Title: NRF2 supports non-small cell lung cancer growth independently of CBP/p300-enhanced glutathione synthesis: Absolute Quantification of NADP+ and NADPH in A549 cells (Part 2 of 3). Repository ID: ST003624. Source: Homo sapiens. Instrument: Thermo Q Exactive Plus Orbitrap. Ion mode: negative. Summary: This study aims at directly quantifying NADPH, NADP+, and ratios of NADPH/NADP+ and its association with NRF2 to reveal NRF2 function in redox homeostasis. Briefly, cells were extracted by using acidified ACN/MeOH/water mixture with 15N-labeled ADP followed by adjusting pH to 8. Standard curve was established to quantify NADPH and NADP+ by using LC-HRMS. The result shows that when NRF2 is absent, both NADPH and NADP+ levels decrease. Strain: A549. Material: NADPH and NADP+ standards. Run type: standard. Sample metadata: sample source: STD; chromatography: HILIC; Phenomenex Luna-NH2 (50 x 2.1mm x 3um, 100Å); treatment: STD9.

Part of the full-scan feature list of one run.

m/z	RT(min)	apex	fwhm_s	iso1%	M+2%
76.970	9.01	3.1e5	6	-	-
94.981	9.02	1.1e6	13	-	-
216.982	9.02	4.4e4	5	-	-
173.962	9.04	3.4e4	19	-	-
216.982	9.04	3.2e4	4	-	-
141.012	9.05	3.1e5	10	-	-
202.030	9.05	2.9e4	4	-	-
61.988	9.05	9.8e5	3	-	-
172.952	9.05	8.1e4	2	-	-
175.043	9.06	9.8e5	2	-	-
156.944	9.06	1.1e6	2	-	-
132.982	9.06	4.5e5	7	-	-
141.012	9.08	2.9e5	8	-	-
68.996	9.08	1.2e5	35	-	-
73.030	9.09	4.2e5	5	-	-
156.944	9.10	9.5e5	3	-	-
61.988	9.11	9.6e5	5	-	-
141.028	9.11	4.6e4	14	-	-
73.030	9.12	4.0e5	1	-	-
156.944	9.13	8.9e5	1	-	-
172.966	9.13	6.1e4	3	-	-
141.030	9.14	4.2e4	5	-	-
217.026	9.14	3.6e4	9	-	-
216.977	9.14	3.3e4	5	-	-
217.030	9.14	2.7e4	9	-	-
73.030	9.15	4.0e5	2	-	-
76.970	9.15	3.1e5	4	-	-
141.012	9.15	2.9e5	6	-	-
216.983	9.15	4.0e4	10	-	-
156.944	9.15	9.8e5	3	-	-
175.043	9.15	9.0e5	6	-	-
132.982	9.15	4.2e5	2	-	-
78.959	9.15	3.6e4	17	-	-
155.947	9.16	1.5e6	3	-	-
141.012	9.16	2.8e5	7	-	-
73.030	9.17	4.0e5	1	-	-
61.988	9.19	1.0e6	5	-	-
73.030	9.19	3.8e5	2	-	-
140.999	9.19	3.3e4	2	-	-
217.034	9.19	2.9e4	7	-	-
216.970	9.19	2.8e4	1	-	-
132.982	9.20	4.4e5	3	-	-
155.002	9.20	3.9e5	21	-	-
154.941	9.20	1.2e5	9	-	-
216.979	9.20	2.8e4	7	-	-
156.944	9.21	1.0e6	3	-	-
154.942	9.21	9.9e4	4	-	-
217.026	9.23	3.0e4	2	-	-
73.030	9.23	4.2e5	2	-	-
89.025	9.24	1.5e5	20	-	-
272.089	9.24	2.6e4	5	-	-
155.947	9.24	1.4e6	2	-	-
94.981	9.24	1.2e6	8	-	-
132.982	9.24	4.6e5	5	-	-
136.992	9.24	8.0e4	79	-	-
172.966	9.24	6.6e4	10	-	-
365.054	9.25	1.3e5	157	-	-
216.973	9.26	2.6e4	6	-	-
141.012	9.27	2.9e5	5	-	-
60.020	9.28	4.1e4	1	-	-
155.947	9.28	1.5e6	2	-	-
156.944	9.28	9.8e5	3	-	-
141.023	9.28	2.7e5	32	-	-
375.996	9.28	1.5e5	368	-	-
216.983	9.30	4.1e4	8	-	-
141.012	9.30	2.9e5	9	-	-
156.944	9.31	1.1e6	3	-	-
76.970	9.31	3.2e5	2	-	-
136.937	9.31	1.4e5	27	-	-
99.007	9.31	1.9e5	3	-	-
458.000	9.31	5.4e4	130	-	-
73.030	9.32	4.0e5	2	-	-
94.981	9.32	1.1e6	5	-	-
76.970	9.32	3.1e5	3	-	-
99.007	9.32	2.3e5	4	-	-
141.012	9.34	2.9e5	6	-	-
94.981	9.35	1.1e6	3	-	-
243.033	9.35	4.3e4	4	-	-
217.036	9.35	2.9e4	11	-	-
156.944	9.36	9.3e5	1	-	-
156.944	9.38	1.0e6	1	-	-
76.970	9.38	2.9e5	2	-	-
99.007	9.38	2.2e5	2	-	-
61.988	9.39	9.6e5	4	-	-
155.947	9.39	1.5e6	2	-	-
136.992	9.39	8.2e4	58	-	-
94.981	9.40	1.0e6	2	-	-
99.007	9.41	1.9e5	3	-	-
156.944	9.42	9.7e5	2	-	-
141.012	9.42	3.0e5	6	-	-
76.970	9.42	3.0e5	2	-	-
154.942	9.42	1.2e5	9	-	-
94.981	9.43	1.1e6	2	-	-
175.043	9.43	1.0e6	24	-	-
132.982	9.43	4.7e5	9	-	-
73.030	9.43	4.0e5	2	-	-
155.002	9.43	4.0e5	5	-	-
141.029	9.44	3.9e4	8	-	-
217.026	9.44	3.2e4	5	-	-
143.021	9.45	3.0e5	6	-	-
60.020	9.46	4.1e4	2	-	-
154.958	9.47	3.2e4	4	-	-
61.988	9.48	9.9e5	2	-	-
156.944	9.48	9.6e5	4	-	-
76.970	9.48	3.4e5	4	-	-
73.030	9.49	4.1e5	5	-	-
99.007	9.49	2.1e5	5	-	-
99.007	9.52	2.3e5	2	-	-
94.981	9.52	1.1e6	5	-	-
156.944	9.52	1.0e6	2	-	-
76.970	9.52	3.2e5	3	-	-
299.013	9.54	3.1e4	4	-	-
73.030	9.56	4.2e5	3	-	-
332.982	9.56	4.6e4	35	-	-
155.947	9.56	1.5e6	2	-	-
94.981	9.56	1.1e6	2	-	-
155.947	9.58	1.4e6	3	-	-
156.944	9.58	9.6e5	3	-	-
172.966	9.58	6.4e4	4	-	-
217.026	9.58	3.1e4	7	-	-
61.988	9.58	9.8e5	7	-	-
99.007	9.59	2.2e5	3	-	-
94.981	9.60	1.0e6	3	-	-
172.966	9.60	6.3e4	7	-	-
60.020	9.60	3.7e4	5	-	-
73.030	9.61	4.2e5	4	-	-
175.043	9.61	9.0e5	3	-	-
172.950	9.61	7.0e4	3	-	-
154.942	9.62	1.2e5	12	-	-
142.018	9.62	3.4e4	3	-	-
156.944	9.62	9.9e5	2	-	-
216.982	9.62	3.9e4	17	-	-
141.030	9.62	3.2e4	3	-	-
155.947	9.63	1.5e6	2	-	-
175.043	9.63	9.0e5	4	-	-
173.962	9.63	3.1e4	10	-	-
61.988	9.64	9.5e5	2	-	-
76.970	9.64	3.1e5	7	-	-
143.021	9.64	3.0e5	3	-	-
94.981	9.64	1.1e6	7	-	-
132.982	9.64	4.6e5	2	-	-
141.028	9.65	4.2e4	18	-	-
216.980	9.66	3.5e4	4	-	-
73.030	9.68	4.1e5	2	-	-
154.942	9.68	1.1e5	9	-	-
60.019	9.68	6.1e4	4	-	-
217.033	9.68	2.7e4	6	-	-
61.988	9.68	1.0e6	3	-	-
299.013	9.68	3.5e4	3	-	-
155.947	9.69	1.4e6	2	-	-
141.013	9.69	3.5e5	3	-	-
172.952	9.69	7.3e4	2	-	-
141.012	9.70	2.9e5	9	-	-
76.970	9.70	3.0e5	2	-	-
172.966	9.71	6.6e4	4	-	-
175.043	9.72	9.7e5	2	-	-
143.021	9.72	3.0e5	6	-	-
76.970	9.73	3.2e5	1	-	-
132.982	9.74	4.8e5	16	-	-
61.988	9.76	1.0e6	6	-	-
73.030	9.76	4.2e5	5	-	-
141.012	9.76	3.2e5	6	-	-
99.007	9.76	2.3e5	10	-	-
96.978	9.76	3.0e4	24	-	-
94.981	9.77	1.1e6	1	-	-
76.970	9.77	3.3e5	3	-	-
175.043	9.77	1.0e6	3	-	-
99.007	9.77	2.0e5	2	-	-
172.966	9.77	7.2e4	4	-	-
94.981	9.80	1.1e6	4	-	-
155.947	9.81	1.5e6	2	-	-
76.970	9.82	3.1e5	3	-	-
156.944	9.83	1.1e6	5	-	-
638.946	9.83	2.8e4	2	-	-
89.025	9.84	1.4e5	38	-	-
73.030	9.85	4.3e5	6	-	-
141.012	9.86	3.2e5	7	-	-
172.950	9.86	8.0e4	12	-	-
644.963	9.86	5.8e4	64	-	-
216.982	9.86	4.1e4	9	-	-
173.962	9.86	2.9e4	5	-	-
61.021	9.86	7.1e4	3	-	-
156.944	9.87	1.0e6	2	-	-
68.996	9.87	1.3e5	56	-	-
60.020	9.87	4.1e4	4	-	-
175.043	9.88	9.7e5	21	-	-
94.981	9.90	1.1e6	5	-	-
141.030	9.90	3.4e4	8	-	-
217.026	9.90	3.3e4	10	-	-
61.988	9.90	9.9e5	7	-	-
172.966	9.91	6.6e4	8	-	-
76.970	9.91	2.9e5	1	-	-
99.007	9.92	2.1e5	2	-	-
154.942	9.92	1.2e5	14	-	-
172.951	9.92	7.1e4	15	-	-
216.983	9.92	4.3e4	13	-	-
94.981	9.94	1.0e6	3	-	-
156.944	9.94	1.0e6	1	-	-
172.966	9.94	6.6e4	8	-	-
132.982	9.94	4.5e5	2	-	-
155.002	9.94	3.8e5	11	-	-
76.970	9.95	2.8e5	2	-	-
141.013	9.97	3.0e5	6	-	-
141.012	9.98	3.1e5	14	-	-
503.005	9.98	2.7e4	9	-	-
143.021	9.98	3.3e5	5	-	-
94.981	9.99	1.1e6	2	-	-
61.988	9.99	1.0e6	2	-	-
132.982	9.99	4.8e5	4	-	-
76.970	9.99	3.3e5	3	-	-
172.967	9.99	6.1e4	3	-	-
73.030	9.99	4.4e5	6	-	-
299.013	9.99	3.2e4	3	-	-
61.988	10.02	9.5e5	2	-	-
73.030	10.02	4.1e5	2	-	-
94.981	10.02	1.0e6	3	-	-
73.030	10.03	4.4e5	1	-	-
156.944	10.03	1.1e6	2	-	-
132.982	10.03	5.1e5	7	2	-
720.949	10.05	2.9e4	7	-	-
172.966	10.06	6.6e4	10	-	-
156.944	10.06	1.1e6	1	-	-
141.012	10.07	3.0e5	6	-	-
61.988	10.08	9.9e5	3	-	-
143.021	10.09	3.2e5	4	-	-
76.970	10.10	3.1e5	6	-	-
216.982	10.10	4.4e4	7	-	-
94.981	10.11	1.1e6	2	-	-
143.021	10.11	3.3e5	4	-	-
94.981	10.14	9.8e5	2	-	-
141.028	10.15	4.4e4	18	-	-
155.947	10.16	1.5e6	2	-	-
132.982	10.16	4.3e5	2	3	-
614.986	10.16	4.9e4	24	-	-
140.999	10.16	3.0e4	2	-	-
175.043	10.17	8.9e5	2	-	-
73.030	10.18	4.2e5	1	-	-
94.981	10.19	1.1e6	3	-	-
61.988	10.19	1.1e6	9	-	-
132.982	10.19	4.6e5	2	-	-
76.970	10.19	3.0e5	4	-	-
172.966	10.19	6.9e4	9	-	-
156.944	10.20	1.0e6	3	-	-
143.021	10.20	3.0e5	5	-	-
217.026	10.20	3.6e4	7	-	-
82.954	10.20	2.8e4	5	-	-
172.950	10.21	7.3e4	25	-	-
154.941	10.21	1.2e5	8	-	-
173.962	10.21	2.9e4	11	-	-
94.981	10.23	1.0e6	2	-	-
175.043	10.23	9.3e5	12	-	-
132.982	10.23	4.2e5	3	-	-
155.002	10.23	4.0e5	5	-	-
141.013	10.23	3.1e5	11	-	-
76.970	10.23	2.9e5	5	-	-
216.980	10.24	3.1e4	4	-	-
99.007	10.25	2.3e5	3	-	-
155.947	10.26	1.5e6	2	-	-
156.944	10.26	9.9e5	2	-	-
172.966	10.26	6.3e4	4	-	-
216.973	10.26	2.7e4	6	-	-
94.981	10.27	1.1e6	2	-	-
143.021	10.27	3.1e5	2	-	-
73.030	10.29	4.0e5	1	-	-
141.012	10.29	3.1e5	17	-	-
156.944	10.29	9.3e5	3	-	-
73.030	10.31	4.0e5	1	-	-
141.012	10.32	3.0e5	4	-	-
73.030	10.33	3.8e5	1	-	-
141.012	10.33	3.5e5	4	-	-
172.952	10.33	8.0e4	5	-	-
216.983	10.33	5.0e4	13	-	-
94.981	10.33	1.1e6	4	-	-
216.980	10.34	2.8e4	5	-	-
156.944	10.35	1.0e6	2	-	-
73.030	10.35	4.1e5	2	-	-
217.034	10.37	2.9e4	5	-	-
61.988	10.38	1.0e6	6	-	-
132.982	10.39	4.5e5	9	-	-
141.012	10.39	3.0e5	5	-	-
94.981	10.39	1.0e6	3	-	-
132.982	10.41	4.6e5	4	-	-
96.978	10.41	3.3e4	29	-	-
175.043	10.41	9.1e5	2	-	-
143.021	10.42	3.2e5	3	-	-
138.988	10.43	4.1e4	77	-	-
155.947	10.44	1.4e6	3	-	-
156.944	10.44	9.6e5	5	-	-
175.043	10.44	9.3e5	3	-	-
216.968	10.44	2.7e4	4	-	-
378.985	10.45	6.2e4	221	-	-
217.035	10.45	3.0e4	6	-	-
141.012	10.47	3.0e5	8	-	-
156.944	10.48	1.0e6	3	-	-
132.982	10.48	4.7e5	2	-	-
73.030	10.48	4.4e5	9	-	-
172.950	10.48	7.9e4	15	-	-
173.962	10.49	3.5e4	24	-	-
216.983	10.49	4.4e4	16	-	-
172.950	10.50	7.8e4	9	-	-
132.982	10.51	4.0e5	2	-	-
99.007	10.51	1.8e5	2	-	-
216.972	10.51	2.6e4	3	-	-
76.970	10.51	3.1e5	8	-	-
141.013	10.51	2.7e5	3	-	-
172.952	10.52	6.3e4	2	-	-
156.944	10.53	1.1e6	1	-	-
172.966	10.53	6.3e4	9	-	-
61.988	10.53	1.0e6	9	-	-
73.030	10.53	4.2e5	4	-	-
116.929	10.53	2.3e5	51	-	-
132.982	10.54	4.5e5	3	-	-
99.007	10.54	2.0e5	2	-	-
414.985	10.54	4.8e4	34	-	-
156.944	10.56	1.0e6	5	-	-
141.012	10.57	3.3e5	14	-	-
94.981	10.57	1.1e6	14	-	-
216.979	10.57	3.9e4	3	-	-
250.360	10.58	2.6e4	4	-	-
61.988	10.59	9.8e5	3	-	-
73.030	10.59	4.3e5	8	-	-
96.977	10.60	1.8e5	2	-	-
76.970	10.60	2.9e5	4	-	-
202.029	10.60	3.6e4	1	-	-
216.973	10.60	3.3e4	9	-	-
175.043	10.61	1.0e6	9	-	-
217.026	10.61	4.3e4	14	-	-
132.982	10.62	4.4e5	5	-	-
172.966	10.62	7.2e4	2	-	-
172.952	10.62	6.1e4	8	-	-
299.013	10.62	3.4e4	3	-	-
76.970	10.65	3.0e5	3	-	-
60.019	10.65	6.4e4	2	-	-
132.982	10.66	4.1e5	1	-	-
217.027	10.66	3.0e4	5	-	-
202.030	10.66	2.9e4	4	-	-
60.020	10.66	3.8e4	2	-	-
94.981	10.67	1.1e6	2	-	-
156.944	10.67	9.1e5	1	-	-
141.012	10.67	3.1e5	8	-	-
155.002	10.68	3.8e5	3	-	-
61.988	10.69	1.0e6	5	-	-
76.970	10.69	2.9e5	3	-	-
141.034	10.71	2.7e4	4	-	-
132.982	10.72	4.6e5	6	2	-
172.951	10.73	7.6e4	4	-	-
141.034	10.73	3.4e4	1	-	-
217.035	10.73	2.6e4	5	-	-
155.947	10.75	1.5e6	3	-	-
94.981	10.75	1.1e6	4	-	-
156.944	10.75	1.1e6	8	-	-
175.043	10.75	9.3e5	6	-	-
99.007	10.75	2.3e5	27	-	-
61.988	10.76	1.0e6	6	-	-
73.030	10.76	4.4e5	4	-	-
172.966	10.76	6.0e4	4	-	-
141.012	10.77	3.1e5	10	-	-
143.021	10.77	3.1e5	8	-	-
172.951	10.77	8.2e4	6	-	-
243.034	10.79	5.7e4	2	35	-
132.982	10.80	4.5e5	4	-	-
73.030	10.81	3.6e5	1	-	-
141.029	10.82	4.0e4	6	-	-
216.986	10.82	6.1e4	27	-	-
143.021	10.83	3.0e5	3	-	-
141.012	10.83	3.0e5	10	-	-
216.973	10.84	2.7e4	5	-	-
94.981	10.85	1.1e6	6	-	-
155.951	10.85	2.8e4	9	-	-
61.988	10.86	1.0e6	11	-	-
76.970	10.86	3.0e5	4	-	-
196.903	10.86	2.6e4	10	-	-
73.030	10.86	4.4e5	4	-	-
141.012	10.86	2.9e5	8	-	-
156.944	10.87	9.9e5	12	-	-
68.996	10.87	1.3e5	49	-	-
154.941	10.87	1.2e5	13	-	-
172.951	10.87	7.2e4	10	-	-
143.021	10.87	3.0e5	4	-	-
172.951	10.88	6.8e4	9	-	-
172.966	10.88	6.3e4	4	-	-
141.013	10.89	2.8e5	3	-	-
216.979	10.89	2.9e4	8	-	-
73.030	10.89	4.1e5	2	-	-
173.962	10.90	2.6e4	3	-	-
172.966	10.91	6.0e4	6	-	-
299.013	10.91	2.6e4	2	-	-
217.027	10.91	2.8e4	16	-	-
61.021	10.93	5.1e4	2	-	-
94.981	10.93	1.0e6	4	-	-
141.012	10.94	3.0e5	9	-	-
155.947	10.96	1.4e6	3	-	-
132.982	10.96	4.5e5	8	-	-
216.983	10.97	3.5e4	13	-	-
141.034	10.98	3.2e4	5	-	-
73.030	10.99	4.3e5	5	-	-
172.966	10.99	6.6e4	5	-	-
94.981	11.02	1.1e6	3	-	-
132.982	11.02	4.3e5	7	-	-
73.030	11.02	4.2e5	2	-	-
